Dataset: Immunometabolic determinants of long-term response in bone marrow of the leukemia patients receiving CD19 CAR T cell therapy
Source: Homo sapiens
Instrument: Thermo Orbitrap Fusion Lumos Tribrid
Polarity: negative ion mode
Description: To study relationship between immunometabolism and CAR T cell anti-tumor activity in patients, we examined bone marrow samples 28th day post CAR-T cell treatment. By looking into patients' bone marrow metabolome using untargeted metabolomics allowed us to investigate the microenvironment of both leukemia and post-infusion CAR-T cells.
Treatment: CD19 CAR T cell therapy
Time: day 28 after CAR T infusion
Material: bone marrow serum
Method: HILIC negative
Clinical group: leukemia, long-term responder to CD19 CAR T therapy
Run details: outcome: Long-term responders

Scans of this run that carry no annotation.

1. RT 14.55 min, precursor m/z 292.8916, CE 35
>15%	236.1045	221.1538	220.1460	193.1590	192.1147	136.0887	96.9596
<15%	274.8797	177.0914	71.0135

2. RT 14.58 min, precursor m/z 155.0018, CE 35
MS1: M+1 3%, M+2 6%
>15%	59.0134

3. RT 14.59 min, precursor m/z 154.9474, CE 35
>15%	59.0134

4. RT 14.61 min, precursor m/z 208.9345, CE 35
>15%	112.9851	68.9954
<15%	181.1288	141.0914	97.0656	92.9953	86.0350	59.0135	53.0322	48.9484

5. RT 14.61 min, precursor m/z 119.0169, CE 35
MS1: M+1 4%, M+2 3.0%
>15%	59.0134

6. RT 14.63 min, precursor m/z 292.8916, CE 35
>15%	236.1045	221.1538	220.1460	193.1590	192.1148	136.0887	96.9596	71.0134
<15%	274.8799	232.9239

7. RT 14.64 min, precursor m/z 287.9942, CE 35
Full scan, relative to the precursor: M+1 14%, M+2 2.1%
>15%	59.0134
<15%	203.9722	143.9513

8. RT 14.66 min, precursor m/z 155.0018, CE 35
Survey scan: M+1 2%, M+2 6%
>15%	59.0134

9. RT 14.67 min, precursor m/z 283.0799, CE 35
>15%	283.0794	280.2481	269.2138	268.0551	265.8936	208.9004	59.0136
<15%	149.0804

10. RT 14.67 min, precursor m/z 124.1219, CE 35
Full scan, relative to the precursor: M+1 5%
>15%	124.1213	41.9981
<15%	120.0080	94.0294	66.0346	55.9298	55.0803	49.0493

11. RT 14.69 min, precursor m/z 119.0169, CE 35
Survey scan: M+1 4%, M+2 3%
>15%	59.0134

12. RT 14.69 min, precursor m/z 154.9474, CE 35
>15%	59.0134

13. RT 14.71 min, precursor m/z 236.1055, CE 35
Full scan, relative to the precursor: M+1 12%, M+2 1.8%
>15%	236.1046	192.1147	177.0914	116.9280	61.9879
<15%	195.2482	148.0523	79.9570	59.0135	55.9516

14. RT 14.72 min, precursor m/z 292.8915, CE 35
>15%	236.1044	221.1537	220.1459	193.1589	192.1147	136.0887	96.9595	71.0134
<15%	274.8797	177.0915

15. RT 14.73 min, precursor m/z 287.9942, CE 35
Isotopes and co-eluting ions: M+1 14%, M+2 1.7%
>15%	59.0134
<15%	203.9721	143.9513

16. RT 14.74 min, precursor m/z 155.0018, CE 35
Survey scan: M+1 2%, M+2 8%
>15%	59.0134

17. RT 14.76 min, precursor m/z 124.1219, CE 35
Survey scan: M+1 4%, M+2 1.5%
>15%	124.1213	66.0345	41.9981
<15%	115.1493	112.9608	94.0293	61.9881	59.0495

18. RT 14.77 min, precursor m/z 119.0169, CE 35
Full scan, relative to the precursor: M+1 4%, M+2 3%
>15%	59.0134

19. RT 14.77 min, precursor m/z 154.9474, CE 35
>15%	59.0134

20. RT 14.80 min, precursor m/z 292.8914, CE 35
>15%	236.1044	221.1537	220.1459	193.1590	192.1147	136.0886	96.9595
<15%	274.8796	177.0914	71.0134

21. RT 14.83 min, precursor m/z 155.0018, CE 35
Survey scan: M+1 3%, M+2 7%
>15%	59.0134

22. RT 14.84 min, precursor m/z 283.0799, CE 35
>15%	283.0791	268.1544	268.0560	183.0117	61.9880	59.0135	58.0830
<15%	226.1862	110.8715	66.9930

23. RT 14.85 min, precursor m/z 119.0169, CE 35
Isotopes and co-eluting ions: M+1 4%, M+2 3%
>15%	59.0134

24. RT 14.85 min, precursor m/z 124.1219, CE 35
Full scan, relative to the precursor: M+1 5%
>15%	124.1213	66.0345
<15%	94.0295	61.9881	46.0014	41.9981	41.9027

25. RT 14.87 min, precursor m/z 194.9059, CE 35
>15%	116.9279	113.0208	112.9850	89.0208	88.0144	68.9953	59.0134
<15%	114.0270	88.0479	76.9695

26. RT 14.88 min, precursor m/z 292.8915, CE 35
>15%	236.1045	221.1538	220.1459	193.1589	192.1147	136.0887	96.9596	71.0134
<15%	249.1852	177.0913

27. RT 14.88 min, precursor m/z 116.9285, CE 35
>15%	116.9279	99.9253
<15%	73.0291	59.0134

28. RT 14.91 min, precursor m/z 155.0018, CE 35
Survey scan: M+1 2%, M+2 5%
>15%	59.0134

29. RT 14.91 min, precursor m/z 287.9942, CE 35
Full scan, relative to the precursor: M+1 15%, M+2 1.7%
>15%	59.0134
<15%	143.9513

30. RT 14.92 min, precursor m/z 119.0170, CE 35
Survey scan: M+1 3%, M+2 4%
>15%	59.0134

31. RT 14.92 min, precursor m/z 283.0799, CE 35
>15%	283.0793	268.0557	59.0135
<15%	264.7557	205.0042	94.0204	80.9646	76.0365	52.9069

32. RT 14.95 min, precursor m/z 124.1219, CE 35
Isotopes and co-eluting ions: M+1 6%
>15%	124.1212	94.0293	41.9981
<15%	118.0732	112.1190	75.8859	66.0346	50.9378

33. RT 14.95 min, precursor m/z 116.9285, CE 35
>15%	116.9280	99.9253
<15%	73.0291	71.0498	60.9747	59.0134

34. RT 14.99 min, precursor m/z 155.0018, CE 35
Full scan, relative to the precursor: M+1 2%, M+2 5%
>15%	59.0134

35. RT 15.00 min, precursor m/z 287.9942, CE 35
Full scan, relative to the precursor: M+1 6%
>15%	59.0134
<15%	203.9722	143.9514

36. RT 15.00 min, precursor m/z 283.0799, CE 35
>15%	283.0792	159.9567	155.0357
